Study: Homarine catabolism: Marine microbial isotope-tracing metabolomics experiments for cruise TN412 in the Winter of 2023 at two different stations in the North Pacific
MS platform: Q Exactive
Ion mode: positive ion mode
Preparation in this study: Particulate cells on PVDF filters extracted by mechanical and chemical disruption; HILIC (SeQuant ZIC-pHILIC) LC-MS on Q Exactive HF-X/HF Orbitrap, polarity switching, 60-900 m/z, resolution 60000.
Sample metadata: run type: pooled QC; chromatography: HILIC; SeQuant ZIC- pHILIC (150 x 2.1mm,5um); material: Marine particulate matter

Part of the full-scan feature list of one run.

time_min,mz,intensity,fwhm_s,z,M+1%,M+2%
9.49,110.072,7.9e5,4,-,-,-
9.49,137.082,7.8e5,3,-,-,-
9.49,140.082,7.8e5,3,-,-,-
9.49,122.071,7.3e5,4,-,-,-
9.49,101.071,6.2e5,3,-,-,-
9.49,123.067,5.8e5,3,-,-,-
9.49,151.098,4.2e5,5,-,-,-
9.49,136.087,4.1e5,3,-,-,-
9.49,126.066,4.1e5,3,-,-,-
9.51,118.065,1.2e6,4,-,-,-
9.54,106.087,5.9e6,15,1,4,-
9.54,88.076,8.1e5,20,1,5,-
9.57,155.081,3.3e6,12,1,8,-
9.57,118.065,1.2e6,7,-,-,-
9.71,139.050,1.8e6,10,1,7,-
9.71,98.072,1.4e6,4,-,-,-
9.71,112.087,1.1e6,4,-,-,-
9.71,73.077,7.8e5,4,-,-,-
9.71,97.077,5.9e5,4,-,-,-
9.71,110.072,5.8e5,4,-,-,-
9.71,137.082,5.7e5,4,-,-,-
9.71,124.087,5.4e5,7,-,-,-
9.71,122.071,5.3e5,4,-,-,-
9.71,140.082,5.3e5,4,-,-,-
9.71,123.067,3.6e5,4,-,-,-
9.71,101.071,3.6e5,4,-,-,-
9.72,116.071,3.1e6,12,1,6,-
9.74,70.066,4.1e5,15,1,5,-
9.82,118.065,1.3e6,21,-,-,-
9.82,62.061,4.3e5,5,-,-,-
9.86,73.077,1.6e6,4,-,-,-
9.86,98.072,1.1e6,4,1,3,-
9.86,101.071,8.2e5,4,-,-,-
9.86,112.087,7.7e5,4,-,-,-
9.86,140.082,4.0e5,4,-,-,-
9.99,98.072,6.1e5,6,-,-,-
9.99,112.087,4.9e5,4,-,-,-
10.00,164.067,9.6e5,98,-,-,-
10.00,62.061,4.8e5,12,-,-,-
10.02,123.041,3.5e6,103,1,12,1
10.02,141.051,5.3e5,83,-,-,-
10.02,174.149,4.1e5,11,1,12,-
10.03,82.014,3.9e5,49,-,-,-
10.05,164.092,1.2e6,14,1,7,-
10.11,132.102,1.7e7,12,1,8,-
10.11,125.038,5.1e5,59,-,-,-
10.11,367.094,4.1e5,29,1,7,-
10.22,160.097,6.1e5,12,1,8,-
10.25,73.077,1.5e6,4,-,-,-
10.25,98.072,1.0e6,4,-,-,-
10.25,101.071,6.4e5,4,-,-,-
10.25,112.087,5.3e5,4,-,-,-
10.33,246.097,1.4e6,9,1,12,-
10.43,135.047,3.5e7,12,1,6,5
10.43,179.074,6.6e5,14,1,10,7
10.45,162.112,1.8e6,19,1,9,-
10.47,114.092,3.6e5,11,1,8,-
10.48,146.118,1.8e6,12,1,8,-
10.53,145.061,1.1e6,10,1,6,-
10.53,134.081,4.9e5,10,1,11,-
10.57,129.066,8.1e5,12,1,7,-
10.59,236.149,3.1e6,11,1,14,1
10.59,92.037,5.9e5,50,-,-,-
10.73,73.077,2.5e6,3,-,-,-
10.73,98.072,1.3e6,4,-,-,-
10.73,112.087,1.1e6,4,-,-,-
10.73,101.071,8.0e5,3,-,-,-
10.73,97.076,5.8e5,4,-,-,-
10.73,83.061,5.3e5,20,-,-,-
10.73,84.056,5.1e5,4,-,-,-
10.73,140.082,4.9e5,4,-,-,-
10.73,137.082,4.7e5,7,-,-,-
10.73,110.072,4.4e5,4,-,-,-
10.73,102.067,4.2e5,5,-,-,-
10.73,124.087,4.1e5,5,-,-,-
10.95,329.134,4.3e5,12,1,17,-
10.96,73.077,1.4e6,4,-,-,-
10.96,98.072,5.6e5,4,-,-,-
10.96,112.087,4.7e5,4,-,-,-
10.96,101.071,4.7e5,5,-,-,-
11.06,83.061,4.4e5,13,-,-,-
11.06,112.087,3.7e5,5,-,-,-
11.07,176.128,6.6e5,11,1,7,-
11.13,169.093,9.7e5,8,-,-,-
11.20,73.077,5.0e5,3,-,-,-
11.21,177.044,7.4e5,28,-,-,-
11.23,713.067,8.8e6,26,1,13,79
11.23,709.073,3.6e6,27,1,15,-
11.23,340.047,1.1e6,29,-,-,-
11.23,499.057,9.0e5,26,-,-,-
11.23,497.060,7.5e5,26,1,8,-
11.23,554.057,7.2e5,21,-,-,-
11.23,336.053,6.5e5,27,-,-,-
11.23,501.054,6.4e5,26,-,-,-
11.23,342.044,4.1e5,29,-,-,-
11.24,711.070,7.5e6,27,1,13,-
11.24,717.061,3.9e6,26,1,8,42
11.24,338.050,1.3e6,29,-,-,-
11.24,446.054,1.0e6,27,1,15,64
11.24,553.059,9.4e5,20,-,-,-
11.24,552.060,8.9e5,21,-,-,-
11.24,444.057,8.7e5,26,1,22,-
11.24,707.076,8.3e5,27,1,9,-
11.24,716.062,7.4e5,26,-,-,-
11.24,551.062,5.4e5,24,-,-,-
11.24,721.055,5.3e5,26,1,7,27
11.24,555.056,4.8e5,21,-,-,-
11.24,285.047,4.7e5,24,-,-,-
11.24,393.050,4.4e5,26,-,-,-
11.24,391.053,4.4e5,21,-,-,-
11.26,179.041,6.5e5,29,-,-,-
11.29,252.144,3.6e6,12,1,12,1
11.35,194.010,4.0e5,51,1,14,79
11.35,152.983,3.8e5,60,1,15,87
11.37,182.033,5.2e5,13,1,12,45
11.37,83.061,4.0e5,15,-,-,-
11.38,141.006,5.3e5,11,1,11,43
11.40,92.037,4.9e5,102,-,-,-
11.46,179.074,4.5e6,10,1,8,4
11.48,90.092,9.4e5,14,1,5,-
11.48,117.055,4.3e5,10,-,-,-
11.51,245.113,3.9e6,10,1,11,1
11.51,193.053,3.2e6,10,1,8,4
11.52,74.097,1.5e6,26,1,5,-
11.52,367.094,1.3e6,64,-,-,-
11.52,269.105,7.5e5,10,1,13,3
11.57,118.086,6.5e5,50,-,-,-
11.60,132.077,1.5e6,10,1,5,-
11.60,90.055,9.4e5,8,1,4,-
11.65,258.110,2.1e6,12,1,10,2
11.65,156.077,4.9e5,18,-,-,-
11.70,104.071,1.6e6,65,1,5,-
11.70,62.061,6.9e5,154,-,-,-
11.70,206.102,3.7e5,12,1,8,-
11.83,209.048,3.0e6,11,1,8,4
11.84,275.071,6.8e5,12,1,9,5
11.97,147.076,4.6e6,11,1,7,1
11.97,130.050,2.9e6,11,1,6,1
11.97,286.113,1.5e6,11,1,10,2
11.97,84.045,7.3e5,11,1,7,3
11.99,291.069,4.4e5,11,1,10,-
12.02,148.073,4.1e5,11,-,-,-
12.04,333.129,2.1e6,10,1,15,3
12.15,276.196,4.7e5,683,-,-,-
12.19,296.046,5.7e5,215,-,-,-
12.40,338.342,5.8e5,448,-,-,-
12.43,106.050,4.5e5,11,1,4,-
12.49,118.086,6.4e5,186,-,-,-
12.71,148.060,6.8e6,9,1,8,2
12.71,130.050,1.4e6,9,1,9,3
12.71,84.045,1.0e6,10,1,8,6
12.71,154.074,9.2e5,9,-,-,-
12.71,153.077,6.1e5,9,-,-,-
12.72,149.058,7.0e5,9,1,15,10
13.02,92.037,4.0e5,36,-,-,-
13.20,166.064,4.9e5,142,-,-,-
13.20,165.067,3.9e5,142,-,-,-
13.22,124.044,3.9e5,216,-,-,-
13.56,125.038,1.3e6,216,-,-,-
13.75,164.067,3.6e6,161,1,4,-
13.75,83.061,8.1e5,140,-,-,-
13.82,92.037,3.7e5,48,-,-,-
13.95,181.031,9.4e5,211,-,-,-
14.00,123.041,8.7e6,216,1,13,-
14.12,97.992,3.6e5,28,-,-,-
14.34,141.051,1.8e6,216,-,-,-
14.51,62.061,5.1e5,61,1,4,-
14.77,82.014,1.0e6,217,1,3,-
14.82,100.025,8.3e5,135,1,13,-
14.96,141.000,3.7e5,90,-,-,-
15.05,202.997,2.4e6,31,-,-,-
15.05,350.932,8.3e5,19,1,18,28
15.05,391.958,7.1e5,19,1,18,26
15.05,368.942,4.2e5,19,1,13,24
15.06,133.028,1.1e7,16,-,-,-
15.06,248.022,5.6e6,14,-,-,-
15.06,363.015,1.9e6,13,-,-,-
15.06,230.995,1.9e6,15,-,-,-
15.06,593.003,1.8e6,12,1,12,22
15.06,465.926,1.8e6,16,1,15,31
15.06,478.010,1.6e6,12,1,7,17
15.06,707.997,1.3e6,12,1,22,31
15.06,276.964,1.1e6,24,1,18,25
15.06,822.991,6.9e5,12,1,36,35
15.06,580.920,6.7e5,16,1,20,43
15.06,695.914,6.4e5,15,1,26,45
15.06,250.017,5.5e5,15,-,-,-
15.06,135.024,5.4e5,16,-,-,-
15.06,92.037,3.6e5,11,-,-,-
15.13,94.046,6.9e5,807,-,-,-
15.16,221.008,7.7e5,32,-,-,-
15.16,204.995,3.7e5,31,-,-,-
15.17,250.988,8.7e6,419,1,2,-
15.17,268.014,6.0e5,419,-,-,-
15.26,82.014,4.6e5,5,-,-,-
15.26,265.003,4.3e5,62,-,-,-
15.28,244.024,1.3e6,31,-,-,-
15.47,118.086,4.2e5,14,-,-,-
15.55,296.046,4.7e5,440,-,-,-
15.63,104.071,3.6e5,51,1,6,-
